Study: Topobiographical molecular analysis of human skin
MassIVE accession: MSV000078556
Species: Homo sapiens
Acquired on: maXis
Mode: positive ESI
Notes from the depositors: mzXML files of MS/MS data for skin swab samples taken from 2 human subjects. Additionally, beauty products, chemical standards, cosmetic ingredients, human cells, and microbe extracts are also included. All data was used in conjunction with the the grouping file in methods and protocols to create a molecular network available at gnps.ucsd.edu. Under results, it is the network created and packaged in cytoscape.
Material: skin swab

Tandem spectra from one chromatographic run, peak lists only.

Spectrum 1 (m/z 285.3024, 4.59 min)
# m/z	Intensität
240.2327	1.00
241.2328	0.45
106.0841	0.04
109.0996	0.04
141.1325	0.04
161.1343	0.03
121.0999	0.03
227.0302	0.03
219.1788	0.03
266.1755	0.03
187.1639	0.03
189.1220	0.03
197.1480	0.03
183.1723	0.03

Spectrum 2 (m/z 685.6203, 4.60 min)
# m/z	Intensität
240.2321	1.00
343.2953	0.85
344.2996	0.26
241.2346	0.20
365.2770	0.07
109.0981	0.05
345.3000	0.05
242.2387	0.04
366.2753	0.03
287.1880	0.02
501.9255	0.02
347.1875	0.02
177.0520	0.02
222.1409	0.02

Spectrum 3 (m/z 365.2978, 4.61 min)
# m/z	Intensität
240.2335	1.00
307.2696	0.79
262.2111	0.51
363.0988	0.34
241.2343	0.30
327.2555	0.30
121.0355	0.29
126.0495	0.29
269.0865	0.29
96.0871	0.28
156.0767	0.28
349.2166	0.28
363.3110	0.28
140.9814	0.26

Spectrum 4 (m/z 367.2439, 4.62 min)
# m/z	Intensität
365.1360	1.00
365.2780	0.32
349.2097	0.19
262.2169	0.17
119.0650	0.10
275.2066	0.09
351.2221	0.09
193.0493	0.08
204.0552	0.08
139.0547	0.08
166.0727	0.08
246.1235	0.08
147.0846	0.07
257.0019	0.07

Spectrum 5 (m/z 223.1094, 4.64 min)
# m/z	Intensität
149.0233	1.00
177.0551	0.55
150.0258	0.19
195.1133	0.13
192.1029	0.08
190.0363	0.08
151.0313	0.07
161.9455	0.07
221.1435	0.07
133.0878	0.07
137.0970	0.07
141.9580	0.07
143.8475	0.07
207.0938	0.07

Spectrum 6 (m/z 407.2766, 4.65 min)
# m/z	Intensität
405.1445	1.00
404.1419	0.48
316.0502	0.14
375.0985	0.14
184.0330	0.11
330.0704	0.11
374.0975	0.11
331.0768	0.10
405.2308	0.10
215.1299	0.09
260.0647	0.09
141.1231	0.07
212.0270	0.07
127.0411	0.06

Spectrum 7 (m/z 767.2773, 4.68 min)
# m/z	Intensität
365.0986	1.00
425.1202	0.68
395.0725	0.21
426.1278	0.16
396.0852	0.12
366.1005	0.09
335.0532	0.08
366.1386	0.05
367.1034	0.05
318.1874	0.05
378.9679	0.05
177.1151	0.05
162.0619	0.04
338.2147	0.04

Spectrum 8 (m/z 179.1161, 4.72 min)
# m/z	Intensität
123.0447	1.00
161.0949	0.37
107.0678	0.28
160.0837	0.20
118.0793	0.19
108.0906	0.18
145.0183	0.18
134.9822	0.17
177.1693	0.17
163.1368	0.15
98.9931	0.14
162.1024	0.14
115.0556	0.13
149.0587	0.13

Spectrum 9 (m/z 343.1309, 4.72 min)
# m/z	Intensität
240.2311	1.00
163.0765	0.44
153.0174	0.28
241.2348	0.25
328.0945	0.22
164.0822	0.22
282.0913	0.21
178.9964	0.20
313.0714	0.19
281.0808	0.17
133.0635	0.15
311.0536	0.15
266.0625	0.14
135.0448	0.14

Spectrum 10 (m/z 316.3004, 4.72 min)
# m/z	Intensität
280.2636	1.00
250.2523	0.30
281.2665	0.20
298.2753	0.19
149.0577	0.18
263.2370	0.11
119.0781	0.09
135.1231	0.09
310.0865	0.09
93.0575	0.09
155.1418	0.09
197.1890	0.09
282.2591	0.09
310.1461	0.08

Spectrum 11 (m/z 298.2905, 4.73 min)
# m/z	Intensität
280.2636	1.00
281.2669	0.25
257.2484	0.16
240.2312	0.11
278.2445	0.10
248.2490	0.09
250.2512	0.09
187.1503	0.08
213.9854	0.08
268.2657	0.08
143.0545	0.07
191.1836	0.07
231.1075	0.07
97.0425	0.07

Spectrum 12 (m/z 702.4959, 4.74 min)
# m/z	Intensität
316.2826	1.00
280.2645	0.32
317.2910	0.19
298.2727	0.17
278.2469	0.12
281.2675	0.12
260.2365	0.11
250.2513	0.08
210.1147	0.06
409.1637	0.06
309.1610	0.06
694.8398	0.06
251.2534	0.06
318.2864	0.06

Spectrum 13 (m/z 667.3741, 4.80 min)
# m/z	Intensität
649.3079	1.00
155.0695	0.58
217.1039	0.21
351.1700	0.18
650.2965	0.17
95.0511	0.15
111.0435	0.15
123.0798	0.14
119.0888	0.12
181.1127	0.12
231.1436	0.12
488.2914	0.12
199.1209	0.11
219.1434	0.11

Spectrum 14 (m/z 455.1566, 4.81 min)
# m/z	Intensität
440.1092	1.00
425.0855	0.25
439.2686	0.23
141.1325	0.21
333.0790	0.20
371.1574	0.20
423.2896	0.20
157.1017	0.19
217.9590	0.19
407.0780	0.18
453.1196	0.18
145.1260	0.17
199.9720	0.17
111.0792	0.17

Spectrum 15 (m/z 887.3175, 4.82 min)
# m/z	Intensität
455.1319	1.00
425.0849	0.30
456.1356	0.26
426.0875	0.09
440.1104	0.06
397.0905	0.03
457.1388	0.02
459.2961	0.01
427.0929	0.01
423.0646	0.01
443.0894	0.01
453.1232	0.01
473.1394	0.01

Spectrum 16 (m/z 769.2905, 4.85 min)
# m/z	Intensität
337.1034	1.00
455.1304	0.68
335.2184	0.52
341.2024	0.25
338.1063	0.20
336.2221	0.14
456.1318	0.13
339.1057	0.11
232.1332	0.10
397.0955	0.10
425.0847	0.10
333.2059	0.09
337.2305	0.09
339.2136	0.07

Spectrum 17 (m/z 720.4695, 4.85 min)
# m/z	Intensität
433.1507	1.00
288.2886	0.68
403.1024	0.31
434.1522	0.21
289.2938	0.14
435.1494	0.09
270.2787	0.08
696.5522	0.07
349.1909	0.07
115.0470	0.06
123.0791	0.06
195.0766	0.06
385.0971	0.06
405.1064	0.06

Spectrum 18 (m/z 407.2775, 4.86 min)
# m/z	Intensität
389.2426	1.00
390.2500	0.56
121.0408	0.45
184.0005	0.36
249.1497	0.35
304.6870	0.33
155.1079	0.32
355.0967	0.32
218.1586	0.31
324.1876	0.29
133.1061	0.28
143.0901	0.28
271.0631	0.28
320.1907	0.28

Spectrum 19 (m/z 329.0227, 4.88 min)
# m/z	Intensität
98.9837	1.00
174.9921	0.51
176.9897	0.28
149.0597	0.18
251.0002	0.16
175.9954	0.14
327.1885	0.12
274.1224	0.11
192.9994	0.09
252.9971	0.07
289.9437	0.07
303.3108	0.07
313.1678	0.07
109.1036	0.06

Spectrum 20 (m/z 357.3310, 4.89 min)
# m/z	Intensität
254.2477	1.00
163.0745	0.18
255.2500	0.14
105.0311	0.12
139.0968	0.10
195.1126	0.09
274.1619	0.09
177.0871	0.08
101.9563	0.08
136.0165	0.08
268.0731	0.08
335.9623	0.08
95.0802	0.07
131.0451	0.07

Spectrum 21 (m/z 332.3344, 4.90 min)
# m/z	Intensität
98.9828	1.00
149.0609	0.45
174.9909	0.27
176.9928	0.24
150.0629	0.23
218.0029	0.16
330.2423	0.15
143.0854	0.14
213.8777	0.14
254.9888	0.14
277.2220	0.14
100.9950	0.13
119.0867	0.13
137.1272	0.13

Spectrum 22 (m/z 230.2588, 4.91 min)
# m/z	Intensität
228.2684	1.00
212.2358	0.16
97.9907	0.14
228.0858	0.14
163.9370	0.13
198.1597	0.12
121.0014	0.11
135.0098	0.11
143.1044	0.11
211.9427	0.11
217.2052	0.11

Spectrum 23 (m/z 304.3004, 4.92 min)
# m/z	Intensität
225.1706	1.00
287.2006	0.93
250.7171	0.90
122.0820	0.86
133.0969	0.86
137.0945	0.79
211.0898	0.76
279.9198	0.76
207.1452	0.72
241.2168	0.72
244.8866	0.72
256.2664	0.72
129.0658	0.69
113.0596	0.66

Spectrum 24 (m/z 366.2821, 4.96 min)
# m/z	Intensität
348.2535	1.00
349.2534	0.39
243.0941	0.25
212.1398	0.20
107.0863	0.15
271.0929	0.15
297.8685	0.15
350.2619	0.15
229.1954	0.14
262.7389	0.14
91.0509	0.13
171.1143	0.13
253.1378	0.13
292.1999	0.13

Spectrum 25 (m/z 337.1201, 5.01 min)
# m/z	Intensität
335.2190	1.00
161.0964	0.34
271.0632	0.34
163.1723	0.31
199.0648	0.30
209.1589	0.30
266.1820	0.30
111.0813	0.29
284.0229	0.27
242.1008	0.26
151.0948	0.25
182.0880	0.25
280.2227	0.25
293.1518	0.25

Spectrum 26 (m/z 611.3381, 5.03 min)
# m/z	Intensität
609.2991	1.00
254.0971	0.82
519.7057	0.79
212.1079	0.68
366.1323	0.68
537.3388	0.68
309.1141	0.65
323.1255	0.65
569.9010	0.65
149.1267	0.62
250.1196	0.62
510.0337	0.62
233.0884	0.59
245.1389	0.59

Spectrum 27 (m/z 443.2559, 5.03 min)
# m/z	Intensität
386.1598	1.00
357.1185	0.80
415.2037	0.69
341.1645	0.61
313.1252	0.26
416.2050	0.24
387.1685	0.23
400.1828	0.22
326.1557	0.21
401.1749	0.18
358.1174	0.17
417.2128	0.17
327.1462	0.15
296.1928	0.14

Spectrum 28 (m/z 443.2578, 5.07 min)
# m/z	Intensität
415.1977	1.00
341.1658	0.56
342.1666	0.49
386.1615	0.48
416.2055	0.46
357.1237	0.44
312.1215	0.40
399.1702	0.35
326.1366	0.32
372.1585	0.31
400.1708	0.31
371.1526	0.29
135.1162	0.27
288.0512	0.27

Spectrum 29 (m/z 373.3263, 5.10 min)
# m/z	Intensität
254.2478	1.00
255.2519	0.14
327.2985	0.05
146.0834	0.03
295.8646	0.03
324.9330	0.03
371.2862	0.03
145.1046	0.02
314.2190	0.02
312.0715	0.02
313.2143	0.02
335.2562	0.02
355.2038	0.02
371.2594	0.02

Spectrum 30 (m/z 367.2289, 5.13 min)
# m/z	Intensität
365.1363	1.00
147.0558	0.12
303.2110	0.12
306.9719	0.11
323.9340	0.10
154.0937	0.10
209.0902	0.10
322.2508	0.10
349.2101	0.10
331.1989	0.09
121.0410	0.09
181.0542	0.09
175.0482	0.08
177.1298	0.08

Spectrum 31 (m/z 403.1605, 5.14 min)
# m/z	Intensität
135.0457	1.00
287.0555	0.72
288.0586	0.69
315.0524	0.67
330.0709	0.65
339.0488	0.60
259.0581	0.56
281.0423	0.55
369.1059	0.55
373.0973	0.55
284.0645	0.49
312.0584	0.47
211.0359	0.45
325.0692	0.45

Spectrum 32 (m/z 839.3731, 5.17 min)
# m/z	Intensität
437.1948	1.00
438.2003	0.19
386.3597	0.12
395.0698	0.08
423.2773	0.08
380.0292	0.07
421.2101	0.07
572.6639	0.07
119.0889	0.07
453.2148	0.07
481.2660	0.07
427.2777	0.06
547.6418	0.06
640.3030	0.06

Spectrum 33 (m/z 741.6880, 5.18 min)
# m/z	Intensität
268.2622	1.00
371.3235	0.45
269.2651	0.38
329.3159	0.20
330.3204	0.16
437.2015	0.13
415.2092	0.10
372.3300	0.09
534.6089	0.08
135.0814	0.07
225.1140	0.07
107.0513	0.06
211.1245	0.06
211.2097	0.06

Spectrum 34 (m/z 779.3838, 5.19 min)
# m/z	Intensität
437.1935	1.00
438.1971	0.29
268.2618	0.26
303.1274	0.17
439.2029	0.15
365.1442	0.09
572.2831	0.09
187.1503	0.09
598.4392	0.08
371.3251	0.07
565.5919	0.07
279.1786	0.07
305.1384	0.07
141.0687	0.07

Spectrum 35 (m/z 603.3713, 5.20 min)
# m/z	Intensität
415.2331	1.00
227.1275	0.63
397.2222	0.58
567.3174	0.56
585.3277	0.55
416.2369	0.37
228.1303	0.26
125.0959	0.21
586.3326	0.16
398.2226	0.14
171.1023	0.12
153.0921	0.11
245.1348	0.11
97.1012	0.10

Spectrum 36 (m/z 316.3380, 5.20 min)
# m/z	Intensität
149.0588	1.00
269.2683	0.71
314.3230	0.65
105.0331	0.64
126.1016	0.36
139.9870	0.36
181.1530	0.35
220.1394	0.32
313.3263	0.32
111.0436	0.29
167.1454	0.29
295.0954	0.29
279.2276	0.23

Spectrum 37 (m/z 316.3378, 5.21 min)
# m/z	Intensität
149.0603	1.00
106.0857	0.31
294.1252	0.21
305.9830	0.21
105.0714	0.19
163.0809	0.19
189.1138	0.16
116.0044	0.15
105.0340	0.14
212.2035	0.14
261.2199	0.14
269.3116	0.14
298.2081	0.14
171.0986	0.14

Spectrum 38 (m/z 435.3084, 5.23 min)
# m/z	Intensität
121.0414	1.00
119.0855	0.58
417.2751	0.44
416.2150	0.41
207.0939	0.32
432.2248	0.30
359.6559	0.28
107.9708	0.27
155.1022	0.27
195.1183	0.27
237.1532	0.27
284.1571	0.27
336.2579	0.27
107.0822	0.26

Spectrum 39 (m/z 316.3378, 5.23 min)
# m/z	Intensität
149.0582	1.00
106.0847	0.40
157.0195	0.40
269.0605	0.37
301.2544	0.37
114.0321	0.35
262.2009	0.32
150.0581	0.31
193.0382	0.31
203.1049	0.31
287.0803	0.31
105.0307	0.29
151.1487	0.29
249.9121	0.29

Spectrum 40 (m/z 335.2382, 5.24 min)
# m/z	Intensität
280.2395	1.00
300.7439	0.67
333.2061	0.64
197.1146	0.52
213.1864	0.52
222.1499	0.50
226.0727	0.50
166.0727	0.48
318.2514	0.48
105.0327	0.45
150.0579	0.36

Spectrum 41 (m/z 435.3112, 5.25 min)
# m/z	Intensität
121.0394	1.00
417.2758	0.42
416.2121	0.38
119.0838	0.29
109.0662	0.28
107.0800	0.23
401.6724	0.23
121.0932	0.21
173.1225	0.21
406.2157	0.21
419.2982	0.21
93.0670	0.20
173.0911	0.20
221.0517	0.20

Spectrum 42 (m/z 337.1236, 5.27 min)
# m/z	Intensität
335.2193	1.00
168.0616	0.33
177.9798	0.33
109.0995	0.32
177.0845	0.32
301.2161	0.32
318.2263	0.30
294.2386	0.29
322.1431	0.29
238.8941	0.28
320.9880	0.28
295.8922	0.26

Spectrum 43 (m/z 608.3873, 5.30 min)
# m/z	Intensität
365.1330	1.00
366.1396	0.44
335.2924	0.11
265.2584	0.10
358.6762	0.10
434.7581	0.10
183.0283	0.09
373.1885	0.09
452.1700	0.09
514.8267	0.09
523.3561	0.09
366.2921	0.09
161.0940	0.08
207.0996	0.08

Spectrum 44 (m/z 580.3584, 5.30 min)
# m/z	Intensität
337.1042	1.00
338.1087	0.38
335.2193	0.33
339.1081	0.11
503.7892	0.09
578.3314	0.08
266.2130	0.07
408.2984	0.07
545.3459	0.07
332.1906	0.07
557.2447	0.07
187.0334	0.07
226.2102	0.07
338.1490	0.07

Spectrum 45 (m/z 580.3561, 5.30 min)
# m/z	Intensität
337.1038	1.00
335.2195	0.43
338.1061	0.28
335.1242	0.10
543.3581	0.10
336.2271	0.10
395.2273	0.10
541.3685	0.10
339.1123	0.09
518.2662	0.07
249.0795	0.07
296.1240	0.07
341.0723	0.07
577.3555	0.07

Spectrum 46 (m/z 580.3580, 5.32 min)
# m/z	Intensität
337.1056	1.00
338.1071	0.27
335.2168	0.14
335.1814	0.09
577.3305	0.08
337.2244	0.08
339.1092	0.07
107.0842	0.07
177.1163	0.07
339.2464	0.06
336.2203	0.06
547.3577	0.06
578.3409	0.06
199.1742	0.06

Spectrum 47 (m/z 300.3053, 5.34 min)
# m/z	Intensität
282.2784	1.00
283.2854	0.20
257.2466	0.18
252.2645	0.13
240.2311	0.12
100.0801	0.07
136.1210	0.06
219.0140	0.06
239.2329	0.06
116.9808	0.06
177.1590	0.06
207.2083	0.06
265.2473	0.05
274.8983	0.05

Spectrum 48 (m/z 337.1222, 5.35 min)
# m/z	Intensität
335.2203	1.00
317.2095	0.49
333.6526	0.38
298.0811	0.35
311.8149	0.35
165.0929	0.32
223.0279	0.32
261.1139	0.32
135.1138	0.30
277.1461	0.30
335.1213	0.30
240.0749	0.29

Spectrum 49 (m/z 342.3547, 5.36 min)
# m/z	Intensität
163.0744	1.00
105.0333	0.60
240.2313	0.47
149.0621	0.41
265.0198	0.39
145.9703	0.36
106.0375	0.34
340.3517	0.34
230.0960	0.32
137.0942	0.29
154.0096	0.29
308.2930	0.29
214.0522	0.26
298.2664	0.26

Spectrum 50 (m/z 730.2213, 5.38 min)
# m/z	Intensität
416.0655	1.00
434.0777	0.81
149.0598	0.63
417.0676	0.34
197.0108	0.28
435.0768	0.25
337.1080	0.19
215.0231	0.14
105.0333	0.13
179.0004	0.12
312.0349	0.12
436.0794	0.11
150.0661	0.11
407.0659	0.11

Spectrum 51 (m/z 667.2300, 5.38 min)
# m/z	Intensität
353.0779	1.00
354.0788	0.26
355.0816	0.18
356.0815	0.09
369.1911	0.07
201.1178	0.06
182.0639	0.06
334.0920	0.06
337.0998	0.06
511.1881	0.06
459.0319	0.05
243.1413	0.05
483.5234	0.05
573.0493	0.05

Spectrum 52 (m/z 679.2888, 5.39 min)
# m/z	Intensität
365.1354	1.00
337.1050	0.76
366.1392	0.25
338.1082	0.15
320.1659	0.10
116.1115	0.09
149.0624	0.09
177.1110	0.09
190.1158	0.09
191.0682	0.09
227.0901	0.08
303.0652	0.08
505.9155	0.08
152.0715	0.08

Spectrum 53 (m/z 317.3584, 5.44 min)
# m/z	Intensität
149.0592	1.00
105.0331	0.39
150.0623	0.24
212.1021	0.04
301.2423	0.04
279.2351	0.03
151.0634	0.03
109.1016	0.03
209.1532	0.03
307.0933	0.03
149.8851	0.03
159.1367	0.03
161.1318	0.03
106.0348	0.03

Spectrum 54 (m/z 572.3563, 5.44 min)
# m/z	Intensität
289.1439	1.00
290.1475	0.30
291.1437	0.18
307.1502	0.15
365.1323	0.14
120.9570	0.12
113.9748	0.09
149.0660	0.08
403.1802	0.08
553.3262	0.08
535.3262	0.08
122.0820	0.07
229.1651	0.07
274.1488	0.07

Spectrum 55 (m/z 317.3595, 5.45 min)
# m/z	Intensität
149.0595	1.00
150.0617	0.28
105.0329	0.25
159.0740	0.12
179.1409	0.10
263.2350	0.07
115.9530	0.06
223.1258	0.06
106.0425	0.06
225.0693	0.06
281.2507	0.06
246.2451	0.06
291.2283	0.06
129.0794	0.05

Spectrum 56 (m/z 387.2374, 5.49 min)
# m/z	Intensität
191.1062	1.00
237.1485	0.40
341.1299	0.31
173.0943	0.24
371.1857	0.23
147.0798	0.22
323.1197	0.20
135.0850	0.19
359.1404	0.19
192.1084	0.19
360.1517	0.13
305.1103	0.11
107.0487	0.11
385.2543	0.10

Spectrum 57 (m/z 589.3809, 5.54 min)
# m/z	Intensität
289.1445	1.00
306.1684	0.17
290.1460	0.14
235.0747	0.12
587.3729	0.12
311.1286	0.12
569.3289	0.12
111.0771	0.11
414.2616	0.10
586.8478	0.10
228.1340	0.09
136.1187	0.09
185.1296	0.09
225.1052	0.09

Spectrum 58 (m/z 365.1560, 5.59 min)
# m/z	Intensität
199.1679	1.00
341.1324	0.75
267.1626	0.69
231.9697	0.66
309.2469	0.66
328.2490	0.66
347.2251	0.66
231.9364	0.62
284.1403	0.59
328.1806	0.59
323.1180	0.44
348.2311	0.44
360.1382	0.44

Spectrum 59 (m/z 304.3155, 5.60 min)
# m/z	Intensität
212.2361	1.00
91.0541	0.62
145.0758	0.24
166.1727	0.24
263.9035	0.24
113.0585	0.23
127.0770	0.22
261.1878	0.22
285.2768	0.22
228.0830	0.20
172.9457	0.18

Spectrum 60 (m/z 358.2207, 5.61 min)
# m/z	Intensität
191.1062	1.00
107.0506	0.25
105.0340	0.15
192.1096	0.15
163.0737	0.10
311.1596	0.10
252.1107	0.08
161.0941	0.08
355.1756	0.05
244.8744	0.05
281.1487	0.05
181.0621	0.05
304.2328	0.05
239.1649	0.04
